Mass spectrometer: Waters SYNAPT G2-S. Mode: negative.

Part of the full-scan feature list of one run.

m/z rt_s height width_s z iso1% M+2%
183.031 101 4.7e2 5 - - -
156.066 101 4.5e2 9 - - -
185.045 101 4.2e2 6 - - -
299.076 102 4.1e3 7 - - -
296.100 102 3.1e3 5 - - -
148.040 102 2.7e3 3 - - -
415.088 102 2.2e3 7 - - -
243.135 102 2.0e3 6 - - -
239.056 102 1.9e3 3 - - -
311.088 102 1.5e3 8 - - -
373.077 102 1.3e3 4 - - -
597.160 102 1.1e3 4 - - -
242.067 102 8.8e2 7 - - -
323.097 102 6.7e2 12 - - -
196.025 102 6.2e2 5 - - -
382.119 102 5.9e2 10 - - -
419.120 103 4.0e3 4 1 23 -
342.082 103 3.6e3 4 - - -
214.072 103 3.5e3 4 - - -
248.970 103 3.2e3 4 - - -
409.044 103 3.0e3 4 - - -
252.088 103 2.7e3 5 - - -
115.039 103 2.3e3 4 - - -
293.087 103 2.2e3 5 - - -
288.018 103 2.2e3 8 - - -
283.043 103 1.9e3 6 - - -
243.992 103 1.9e3 6 - - -
308.080 103 1.1e3 8 - - -
211.061 103 1.1e3 8 - - -
375.090 103 1.1e3 6 - - -
380.101 103 9.5e2 6 - - -
249.097 103 6.6e2 4 - - -
142.050 104 4.1e3 5 - - -
303.119 104 4.0e3 6 - - -
334.104 104 3.0e3 3 - - -
245.114 104 2.8e3 6 - - -
295.093 104 2.2e3 4 - - -
339.074 104 2.2e3 5 - - -
246.098 104 2.0e3 6 - - -
129.055 104 1.8e3 6 - - -
246.008 104 1.8e3 8 - - -
227.067 104 1.5e3 9 - - -
256.082 104 1.5e3 6 - - -
271.990 104 1.4e3 10 - - -
289.139 104 1.2e3 8 - - -
169.014 104 1.1e3 8 - - -
186.077 104 8.6e2 6 - - -
155.034 104 8.5e2 8 - - -
387.092 104 8.4e2 13 - - -
228.088 104 8.3e2 9 - - -
276.018 104 7.2e2 15 - - -
166.051 104 6.7e2 15 - - -
272.992 104 6.1e2 10 - - -
231.992 104 5.9e2 8 - - -
307.104 104 4.5e2 14 - - -
265.083 105 4.5e3 3 - - -
183.066 105 4.1e3 4 - - -
277.083 105 4.0e3 6 - - -
294.065 105 3.9e3 4 - - -
347.146 105 3.8e3 8 - - -
625.102 105 3.2e3 5 - - -
103.003 105 2.9e3 4 - - -
173.009 105 2.9e3 4 - - -
463.049 105 2.4e3 3 - - -
123.045 105 2.1e3 6 - - -
157.014 105 1.9e3 5 - - -
331.103 105 1.8e3 7 - - -
377.108 105 1.8e3 9 - - -
387.126 105 1.5e3 4 - - -
288.109 105 1.4e3 4 - - -
257.066 105 1.4e3 5 - - -
115.003 105 7.8e2 10 - - -
607.150 105 7.8e2 4 - - -
431.120 105 7.2e2 15 - - -
297.084 105 7.2e2 8 - - -
253.044 105 4.9e2 9 - - -
276.054 106 4.1e3 5 - - -
317.135 106 3.8e3 5 - - -
466.060 106 3.7e3 3 - - -
232.028 106 3.6e3 6 - - -
218.013 106 2.9e3 5 - - -
652.124 106 2.7e3 4 - - -
241.046 106 2.7e3 4 - - -
341.087 106 2.5e3 3 - - -
320.081 106 2.1e3 4 - - -
261.055 106 2.1e3 9 - - -
323.134 106 2.0e3 5 - - -
435.024 106 2.0e3 4 - - -
341.146 106 1.8e3 5 - - -
183.077 106 1.7e3 4 - - -
349.113 106 1.4e3 7 - - -
262.039 106 1.4e3 4 - - -
393.050 106 1.3e3 8 - - -
209.056 106 1.2e3 4 - - -
533.151 106 1.1e3 7 - - -
445.099 106 9.3e2 11 - - -
169.050 106 7.7e2 7 - - -
271.048 106 5.6e2 5 - - -
372.094 106 5.5e2 7 - - -
165.019 106 5.1e2 7 - - -
290.034 107 4.4e3 3 - - -
319.061 107 3.6e3 6 - - -
345.083 107 2.5e3 7 - - -
307.048 107 1.3e3 10 - - -
332.146 107 1.2e3 9 - - -
429.104 107 1.2e3 8 - - -
150.056 107 1.2e3 9 - - -
292.104 107 1.0e3 4 - - -
195.031 107 6.9e2 6 - - -
313.141 107 6.6e2 8 - - -
180.066 107 6.5e2 19 - - -
449.095 108 3.8e3 4 - - -
304.014 108 3.3e3 3 - - -
409.081 108 3.3e3 3 - - -
124.040 108 3.2e3 9 - - -
403.125 108 2.7e3 5 - - -
244.028 108 2.6e3 4 - - -
330.085 108 2.6e3 4 - - -
266.070 108 2.5e3 4 - - -
359.061 108 2.5e3 5 - - -
343.103 108 2.4e3 6 - - -
350.055 108 2.1e3 5 - - -
260.023 108 2.1e3 8 - - -
175.061 108 1.9e3 5 - - -
388.124 108 1.7e3 5 - - -
337.028 108 1.6e3 5 - - -
301.141 108 1.6e3 6 - - -
310.097 108 1.3e3 7 - - -
275.071 108 1.1e3 9 - - -
443.119 108 1.1e3 12 - - -
196.061 108 1.1e3 10 - - -
505.156 108 1.0e3 4 - - -
127.040 108 1.0e3 9 - - -
111.045 108 8.4e2 7 - - -
178.050 108 6.0e2 11 - - -
379.068 109 4.3e3 8 - - -
509.061 109 4.0e3 6 - - -
325.096 109 3.9e3 5 - - -
609.147 109 3.3e3 3 - - -
165.055 109 2.5e3 7 - - -
246.044 109 2.4e3 4 - - -
236.059 109 1.9e3 5 - - -
159.031 109 1.9e3 8 - - -
389.072 109 1.9e3 10 - - -
487.156 109 1.8e3 6 - - -
124.007 109 1.7e3 16 - - -
353.048 109 1.6e3 7 - - -
333.029 109 1.4e3 6 - - -
227.056 109 1.4e3 6 - - -
230.104 109 8.6e2 8 - - -
154.050 109 7.3e2 8 - - -
109.029 110 4.2e3 5 - - -
131.035 110 3.8e3 7 - - -
313.056 110 3.6e3 4 - - -
359.098 110 3.5e3 7 - - -
275.022 110 2.8e3 4 - - -
282.065 110 2.7e3 5 - - -
275.113 110 2.7e3 8 - - -
399.093 110 2.5e3 4 - - -
277.120 110 2.4e3 5 - - -
193.035 110 2.2e3 8 - - -
322.096 110 2.2e3 5 - - -
352.105 110 2.0e3 8 - - -
244.083 110 1.8e3 7 - - -
270.109 110 1.7e3 6 - - -
241.035 110 1.6e3 7 - - -
226.071 110 1.2e3 7 - - -
273.097 110 8.6e2 7 - - -
352.066 110 8.4e2 23 - - -
194.045 112 4.4e3 7 - - -
255.992 112 3.9e3 4 - - -
176.036 112 3.5e3 5 - - -
262.987 112 3.4e3 8 - - -
128.035 112 3.2e3 12 - - -
291.018 112 3.2e3 8 - - -
335.044 112 3.2e3 6 - - -
495.151 112 1.7e3 5 - - -
231.087 112 1.4e3 7 - - -
233.103 112 1.3e3 5 - - -
272.023 112 1.0e3 13 - - -
305.086 112 8.0e2 7 - - -
611.166 112 8.0e2 9 - - -
238.969 113 3.9e3 4 - - -
245.012 113 3.8e3 5 - - -
332.044 113 2.8e3 3 - - -
108.021 113 2.6e3 4 - - -
278.070 113 2.3e3 13 - - -
282.989 113 1.8e3 8 - - -
423.061 113 1.5e3 5 - - -
212.002 113 1.4e3 6 - - -
723.142 113 7.6e2 4 - - -
274.986 113 6.5e2 8 - - -
319.102 113 4.7e2 11 - - -
303.018 114 2.7e3 4 - - -
450.109 114 2.6e3 10 - - -
493.011 114 2.2e3 4 - - -
292.085 114 1.5e3 11 - - -
283.987 114 1.5e3 7 - - -
437.075 114 8.8e2 7 - - -
407.065 115 2.9e3 6 - - -
216.087 115 1.8e3 4 - - -
202.017 115 1.0e3 6 - - -
608.174 115 6.5e2 4 - - -
274.039 116 3.3e3 4 - - -
415.089 116 3.0e3 9 - - -
285.145 116 1.9e3 8 - - -
639.121 116 1.8e3 6 - - -
222.077 116 1.4e3 6 - - -
316.050 116 5.6e2 5 - - -
263.060 116 5.3e2 9 - - -
625.139 116 4.9e2 6 - - -
334.098 116 3.5e2 4 - - -
227.103 117 4.1e3 6 - - -
267.098 117 4.0e3 3 - - -
234.078 117 3.6e3 4 - - -
339.067 117 2.4e3 6 - - -
421.043 117 2.2e3 5 - - -
124.040 117 2.2e3 5 - - -
187.061 117 1.8e3 4 - - -
209.030 117 1.7e3 9 - - -
280.086 117 1.6e3 4 - - -
147.030 117 1.6e3 4 - - -
289.002 117 1.6e3 3 - - -
202.108 117 1.4e3 4 - - -
337.056 117 1.1e3 15 - - -
245.114 117 1.1e3 5 - - -
433.135 117 1.1e3 4 - - -
210.077 117 1.0e3 7 - - -
183.113 117 8.6e2 10 - - -
190.051 117 8.6e2 4 - - -
143.071 117 7.8e2 8 - - -
363.130 117 7.5e2 9 - - -
227.140 117 6.7e2 5 - - -
715.233 117 6.3e2 7 - - -
593.151 118 4.2e3 3 - - -
163.040 118 4.1e3 4 - - -
135.045 118 2.8e3 4 - - -
249.007 118 2.4e3 4 - - -
284.026 118 2.1e3 6 - - -
264.091 118 1.8e3 4 - - -
198.077 118 1.1e3 20 - - -
316.152 118 1.1e3 6 - - -
545.061 118 8.9e2 6 - - -
611.157 118 6.7e2 18 - - -
298.002 118 3.3e2 13 - - -
399.093 119 3.7e3 4 - - -
228.033 119 2.8e3 4 - - -
419.192 119 1.5e3 14 - - -
333.120 119 9.6e2 20 - - -
272.992 119 7.5e2 14 - - -
696.141 119 5.3e2 7 - - -
223.061 120 4.3e3 5 - - -
175.097 120 3.4e3 3 - - -
306.101 120 3.0e3 5 - - -
335.134 120 3.0e3 7 - - -
361.114 120 2.8e3 4 - - -
403.197 120 2.1e3 4 - - -
244.976 120 1.8e3 8 - - -
165.019 120 6.8e2 15 - - -
261.087 121 2.6e3 7 - - -
215.997 121 2.2e3 6 - - -
343.104 121 2.0e3 5 - - -
447.093 121 1.9e3 5 - - -
249.098 121 1.8e3 7 - - -
162.023 121 1.6e3 19 - - -
337.150 121 1.4e3 13 - - -
307.104 121 1.3e3 5 - - -
329.088 123 4.4e3 4 - - -
415.161 123 4.2e3 5 1 21 -
230.013 123 3.2e3 8 - - -
417.177 123 2.5e3 10 1 25 -
252.088 123 2.1e3 5 - - -
431.157 123 1.7e3 5 - - -
445.078 123 1.5e3 6 - - -
234.974 123 1.5e3 5 - - -
219.124 123 1.0e3 12 - - -
300.019 123 1.0e3 12 - - -
274.987 123 9.9e2 4 - - -
379.161 123 7.4e2 14 - - -
301.129 123 7.2e2 5 - - -
137.060 124 4.4e3 6 - - -
190.054 124 4.3e3 3 - - -
148.043 124 3.5e3 3 - - -
365.145 124 3.2e3 5 - - -
199.007 124 2.1e3 3 - - -
307.086 124 1.6e3 3 - - -
325.096 124 1.3e3 5 - - -
103.003 124 1.3e3 6 - - -
228.087 124 1.2e3 6 - - -
719.197 124 1.1e3 5 - - -
282.990 124 1.1e3 6 - - -
136.040 124 1.0e3 5 - - -
379.035 124 7.7e2 8 - - -
338.128 124 7.6e2 7 - - -
161.024 124 6.7e2 8 - - -
111.008 124 5.6e2 35 - - -
165.055 125 3.8e3 5 - - -
387.130 125 2.4e3 8 1 22 -
216.087 125 2.4e3 6 - - -
253.072 125 2.3e3 6 - - -
290.070 125 1.6e3 7 - - -
211.061 125 1.2e3 9 - - -
295.013 125 1.2e3 7 - - -
276.090 125 1.0e3 6 - - -
213.076 125 7.2e2 8 - - -
321.119 125 5.3e2 9 - - -
177.055 125 4.2e2 6 - - -
179.071 125 4.0e2 9 - - -
637.106 125 3.8e2 8 - - -
149.060 126 4.3e3 4 - - -
229.017 126 4.2e3 4 - - -
195.066 126 4.1e3 5 - - -
167.035 126 3.4e3 10 - - -
133.029 126 3.2e3 4 - - -
609.146 126 2.6e3 6 - - -
256.976 126 2.2e3 4 - - -
332.080 126 2.2e3 4 - - -
338.091 126 1.9e3 4 - - -
289.002 126 1.5e3 6 - - -
290.034 126 1.4e3 8 - - -
317.033 126 1.4e3 11 - - -
123.045 126 1.3e3 13 - - -
209.046 126 9.2e2 7 - - -
291.054 126 6.8e2 12 - - -
361.148 126 6.6e2 14 - - -
289.166 126 5.4e2 18 - - -
289.057 126 4.1e2 7 - - -
383.099 127 3.6e3 7 - - -
291.018 127 2.4e3 4 - - -
327.072 127 2.4e3 4 - - -
131.071 127 2.3e3 4 - - -
258.134 127 1.5e3 7 - - -
413.145 127 1.4e3 5 - - -
342.167 127 6.5e2 6 - - -
131.035 127 5.1e2 10 - - -
240.088 127 4.4e2 5 - - -
176.002 128 3.8e3 4 - - -
214.108 128 2.8e3 4 - - -
189.113 128 2.1e3 5 - - -
523.183 128 1.9e3 3 - - -
200.093 128 1.4e3 5 - - -
108.021 128 1.2e3 4 - - -
595.168 128 5.8e2 8 - - -
218.013 128 3.3e2 7 - - -
314.090 129 4.3e3 4 - - -
315.018 129 2.3e3 4 - - -
447.094 129 2.2e3 5 - - -
259.119 129 2.1e3 4 - - -
335.134 129 2.1e3 6 - - -
669.204 129 1.4e3 8 - - -
351.167 129 1.3e3 7 - - -
369.083 129 1.1e3 5 - - -
821.291 129 9.9e2 5 - - -
349.149 129 9.4e2 5 - - -
270.008 129 7.5e2 8 - - -
257.103 129 7.0e2 9 - - -
169.014 129 4.8e2 7 - - -
241.119 130 3.8e3 6 - - -
255.088 130 3.8e3 4 - - -
357.121 130 3.2e3 7 - - -
377.146 130 3.1e3 8 1 23 -
277.003 130 2.6e3 4 - - -
691.187 130 2.4e3 6 - - -
274.986 130 1.6e3 5 - - -
405.212 130 1.3e3 6 - - -
311.072 130 1.3e3 6 - - -
128.035 130 1.2e3 10 - - -
215.092 130 8.7e2 23 - - -
207.066 130 8.1e2 4 - - -
493.098 130 6.5e2 7 - - -
173.082 130 6.2e2 5 - - -
589.159 130 5.7e2 9 - - -
211.026 130 5.2e2 8 - - -
318.101 130 3.2e2 7 - - -
218.996 131 4.1e3 6 - - -
528.988 131 3.4e3 5 - - -
491.033 131 3.4e3 5 - - -
324.970 131 2.9e3 5 - - -
775.339 131 2.3e3 4 - - -
385.113 131 2.0e3 5 - - -
178.087 131 1.6e3 4 - - -
123.008 131 9.4e2 6 - - -
411.077 131 4.5e2 9 - - -
344.146 132 2.8e3 6 - - -
594.151 132 2.5e3 5 - - -
129.055 132 2.3e3 5 - - -
326.136 132 2.3e3 6 - - -
317.124 132 2.2e3 6 - - -
116.035 132 1.9e3 5 - - -
107.050 132 1.2e3 6 - - -
282.968 132 1.2e3 6 - - -
320.118 132 1.0e3 10 - - -
245.485 132 7.8e2 8 - - -
304.086 132 5.9e2 15 - - -
477.019 132 5.0e2 5 - - -
310.953 132 4.4e2 5 - - -
188.092 134 3.7e3 6 - - -
279.000 134 1.8e3 5 - - -
499.000 134 1.7e3 6 - - -
307.085 134 1.6e3 7 - - -
